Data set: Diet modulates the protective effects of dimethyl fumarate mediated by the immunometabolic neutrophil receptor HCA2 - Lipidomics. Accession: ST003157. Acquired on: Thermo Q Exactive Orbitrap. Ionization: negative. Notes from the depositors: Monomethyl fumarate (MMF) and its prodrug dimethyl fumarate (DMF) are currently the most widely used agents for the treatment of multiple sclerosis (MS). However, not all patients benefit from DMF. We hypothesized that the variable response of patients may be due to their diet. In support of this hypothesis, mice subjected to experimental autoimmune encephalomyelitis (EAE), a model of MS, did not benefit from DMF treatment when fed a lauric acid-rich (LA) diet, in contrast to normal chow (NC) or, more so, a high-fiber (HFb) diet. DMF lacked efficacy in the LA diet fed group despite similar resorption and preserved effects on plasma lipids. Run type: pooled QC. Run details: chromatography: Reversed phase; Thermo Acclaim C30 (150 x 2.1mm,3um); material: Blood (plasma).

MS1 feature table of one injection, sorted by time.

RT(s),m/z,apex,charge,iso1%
20,469.783,4.7e4,-,-
20,483.798,3.7e4,-,-
75,500.852,6.1e5,-,-
75,566.753,6.0e5,-,-
75,574.784,5.8e5,-,-
75,490.823,5.7e5,-,-
75,546.695,5.6e5,-,-
75,1431.770,4.9e5,1,66
75,502.849,4.9e5,-,-
75,568.839,4.8e5,-,-
75,540.750,4.7e5,-,-
75,558.810,4.6e5,-,-
75,1607.870,4.4e5,-,-
75,578.868,4.4e5,-,-
75,1387.742,4.3e5,1,66
75,1475.795,4.2e5,1,80
75,508.794,4.2e5,-,-
75,1343.717,4.1e5,-,-
75,480.794,3.9e5,-,-
75,1519.821,3.9e5,1,82
75,1563.847,3.9e5,-,-
75,510.880,3.8e5,-,-
75,1651.900,3.7e5,-,-
75,526.854,2.7e5,-,-
75,516.826,2.4e5,-,-
77,604.654,6.3e5,-,-
77,482.792,5.9e5,-,-
77,498.766,5.8e5,-,-
77,624.712,5.6e5,-,-
77,472.762,5.4e5,-,-
77,268.800,5.3e5,-,-
77,556.724,5.0e5,-,-
77,488.737,4.9e5,-,-
77,462.734,4.8e5,-,-
77,478.708,4.8e5,-,-
77,512.661,4.6e5,-,-
77,528.635,4.4e5,-,-
77,554.727,4.0e5,-,-
77,606.651,4.0e5,-,-
77,474.760,3.9e5,-,-
77,536.667,3.8e5,-,-
77,570.618,3.8e5,-,-
77,506.797,3.8e5,-,-
77,538.664,3.8e5,-,-
77,596.622,3.8e5,-,-
77,395.096,3.4e5,-,-
77,464.731,3.2e5,-,-
77,480.705,3.2e5,-,-
77,522.689,3.1e5,-,-
77,558.721,3.0e5,-,-
77,470.765,3.0e5,-,-
78,452.705,3.5e5,-,-
81,321.043,3.8e5,-,-
83,398.100,5.7e5,-,-
83,414.987,3.2e5,-,-
83,281.139,3.2e5,-,-
86,1397.771,5.2e5,-,-
86,582.272,4.5e5,-,-
86,351.021,4.1e5,-,-
86,373.003,3.6e5,-,-
86,352.997,2.7e5,-,-
86,496.274,2.5e5,-,-
86,366.985,2.4e5,-,-
86,517.283,1.5e5,-,-
88,347.003,4.5e5,-,-
88,348.998,1.7e5,-,-
88,361.202,1.7e5,-,-
88,621.121,1.7e5,-,-
88,283.025,1.3e5,-,-
88,313.052,1.1e5,-,-
91,273.072,3.4e5,-,-
91,449.275,2.7e5,-,-
91,279.127,2.6e5,-,-
91,605.155,1.8e5,-,-
93,439.246,5.6e5,-,-
93,315.127,3.1e5,-,-
93,658.067,2.5e5,-,-
93,331.191,2.1e5,-,-
93,725.023,1.8e5,-,-
93,709.053,1.5e5,-,-
93,753.021,1.1e5,-,-
95,309.040,2.3e5,-,-
95,703.039,2.2e5,-,-
95,747.007,2.1e5,-,-
95,731.035,1.6e5,-,-
95,556.325,1.4e5,-,-
95,453.286,1.2e5,-,-
95,1070.029,9.6e4,-,-
97,365.023,5.4e5,-,-
97,497.167,4.6e5,1,31
97,367.020,2.8e5,-,-
97,687.071,2.6e5,-,-
97,649.119,2.4e5,-,-
97,671.102,2.0e5,-,-
97,405.264,2.0e5,-,-
97,680.049,1.9e5,-,-
97,627.138,1.9e5,-,-
97,1001.145,1.3e5,-,-
97,768.995,1.2e5,-,-
97,979.161,1.2e5,-,-
